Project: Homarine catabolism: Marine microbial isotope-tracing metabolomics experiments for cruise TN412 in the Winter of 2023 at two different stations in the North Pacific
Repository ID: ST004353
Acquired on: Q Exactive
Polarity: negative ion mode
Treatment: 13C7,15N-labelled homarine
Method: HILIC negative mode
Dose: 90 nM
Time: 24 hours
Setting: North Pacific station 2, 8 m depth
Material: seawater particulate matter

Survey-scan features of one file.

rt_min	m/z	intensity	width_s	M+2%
24.87	159.040	6.0e4	13	-
24.89	100.039	3.0e5	71	-
24.89	207.088	1.1e5	19	-
24.89	143.035	9.3e4	17	-
24.90	143.107	1.5e5	71	-
24.90	78.918	1.2e5	18	-
24.90	138.019	1.0e5	71	-
24.90	126.038	9.1e4	29	-
24.90	80.000	9.0e4	11	-
24.90	138.038	8.3e4	15	-
24.90	75.019	7.0e4	20	-
24.90	128.009	6.3e4	16	-
24.90	80.024	6.2e4	78	-
24.92	87.044	2.8e5	22	-
24.92	121.028	1.8e5	11	-
24.92	71.013	1.5e5	92	-
24.92	248.927	1.5e5	9	-
24.92	313.903	1.2e5	7	-
24.92	124.039	1.1e5	78	-
24.92	226.912	7.9e4	11	-
24.92	61.027	7.1e4	18	-
24.95	158.007	2.8e5	25	-
24.95	102.018	2.7e5	74	-
24.95	71.982	2.5e5	8	-
24.95	145.983	1.7e5	8	-
24.95	73.028	1.6e5	39	-
